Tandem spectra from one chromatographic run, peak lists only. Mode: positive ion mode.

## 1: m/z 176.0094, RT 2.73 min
#1 76.9991:0.146
#2 86.0087:0.111
#3 86.9933:0.089
#4 95.0082:1.000
#5 96.0071:0.133
#6 104.0126:0.473
#7 107.0001:0.067
#8 116.0053:0.198
#9 125.0127:0.244
#10 146.0105:0.063

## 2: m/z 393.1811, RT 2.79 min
#1 186.0785:0.047
#2 188.0872:0.071
#3 203.0808:0.086
#4 302.1106:0.039
#5 333.1559:0.114
#6 361.1587:0.151
#7 363.1344:0.154
#8 364.1431:0.060
#9 375.1721:0.043
#10 393.1815:1.000

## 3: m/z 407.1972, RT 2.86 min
#1 72.0808:0.057
#2 174.0693:0.017
#3 217.0987:0.015
#4 261.0781:0.013
#5 279.1164:0.012
#6 304.0938:0.012
#7 306.1080:0.020
#8 375.1714:0.175
#9 376.1712:0.047
#10 407.1976:1.000

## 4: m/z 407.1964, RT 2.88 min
#1 72.0807:0.052
#2 165.0493:0.041
#3 217.0815:0.058
#4 262.0700:0.036
#5 319.1501:0.039
#6 347.1703:0.051
#7 375.1669:0.236
#8 376.1729:0.126
#9 377.1507:0.098
#10 407.1970:1.000

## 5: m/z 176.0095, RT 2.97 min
#1 76.9972:0.094
#2 77.9902:0.076
#3 86.0031:0.572
#4 95.0090:1.000
#5 96.0032:0.053
#6 97.0033:0.050
#7 104.0137:0.203
#8 116.0055:0.217
#9 125.0109:0.136
#10 146.0066:0.072

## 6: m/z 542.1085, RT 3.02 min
#1 258.0527:0.271
#2 272.0667:0.243
#3 273.0741:0.488
#4 311.0200:0.116
#5 329.0331:0.148
#6 332.0211:0.149
#7 347.0441:0.593
#8 350.0296:0.194
#9 365.0553:0.759
#10 368.0665:1.000

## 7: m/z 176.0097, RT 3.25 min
#1 77.0004:0.160
#2 86.0024:0.431
#3 86.9936:0.120
#4 94.9880:0.056
#5 95.0090:1.000
#6 95.9978:0.104
#7 104.0145:0.246
#8 107.0051:0.070
#9 116.0050:0.446
#10 125.0113:0.128

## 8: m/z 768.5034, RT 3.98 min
#1 146.0963:0.851
#2 147.0807:0.105
#3 151.1113:0.067
#4 161.1311:0.069
#5 164.1071:0.271
#6 182.1154:0.558
#7 183.1229:0.091
#8 237.1877:0.155
#9 750.5005:0.160
#10 768.5059:1.000

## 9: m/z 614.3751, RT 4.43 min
#1 359.2574:0.167
#2 360.2610:0.165
#3 377.2675:0.551
#4 378.2716:0.817
#5 379.2758:0.072
#6 560.3464:0.056
#7 578.3494:0.054
#8 595.3561:0.060
#9 596.3703:0.184
#10 614.3768:1.000

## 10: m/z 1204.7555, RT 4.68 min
#1 359.2555:0.059
#2 377.2668:0.264
#3 378.2713:0.059
#4 577.3530:0.077
#5 595.3611:0.121
#6 596.3648:0.054
#7 613.3726:1.000
#8 614.3753:0.386
#9 615.3788:0.099

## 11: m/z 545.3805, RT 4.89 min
#1 277.1755:0.012
#2 377.2667:0.252
#3 378.2692:0.050
#4 545.3812:1.000

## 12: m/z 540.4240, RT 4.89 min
#1 109.0996:0.343
#2 133.1003:0.624
#3 151.1089:0.357
#4 169.1223:0.325
#5 175.1504:0.224
#6 219.1715:0.341
#7 237.1826:1.000
#8 255.1982:0.444
#9 487.3942:0.319
#10 505.3882:0.585

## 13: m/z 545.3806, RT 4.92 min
#1 109.0786:0.026
#2 119.0837:0.062
#3 157.0072:0.033
#4 172.0174:0.057
#5 377.2698:0.289
#6 378.2729:0.023
#7 388.2433:0.039
#8 417.2891:0.052
#9 534.3064:0.023
#10 545.3823:1.000

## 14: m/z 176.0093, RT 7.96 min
#1 77.0003:0.150
#2 86.0040:0.511
#3 86.9926:0.109
#4 95.0089:1.000
#5 96.0000:0.101
#6 104.0141:0.426
#7 116.0056:0.355
#8 116.9963:0.057
#9 125.0104:0.152
#10 146.0058:0.086

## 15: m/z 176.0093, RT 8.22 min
#1 77.0001:0.109
#2 77.9899:0.104
#3 86.0030:0.393
#4 86.0901:0.050
#5 86.9929:0.177
#6 95.0099:1.000
#7 95.9424:0.050
#8 104.0146:0.190
#9 107.0028:0.070
#10 116.0055:0.475

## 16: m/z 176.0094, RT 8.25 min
#1 76.9984:0.256
#2 77.9893:0.250
#3 86.0031:0.441
#4 86.9915:0.214
#5 95.0093:1.000
#6 96.0077:0.136
#7 104.0152:0.638
#8 116.0055:0.442
#9 125.0107:0.217
#10 146.0058:0.176

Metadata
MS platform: Maxis II HD Bruker q-TOF
Preparation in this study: Pooled pure compounds per plate column, analysed by LC-ESI-MS/MS on a Maxis II HD Bruker q-TOF in positive mode with one LC method.
Run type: standard
Material: (2R)-2-[(2R,5S)-5-[(2S)-2-hydroxybutyl]oxolan-2-yl]propanoic acid
Data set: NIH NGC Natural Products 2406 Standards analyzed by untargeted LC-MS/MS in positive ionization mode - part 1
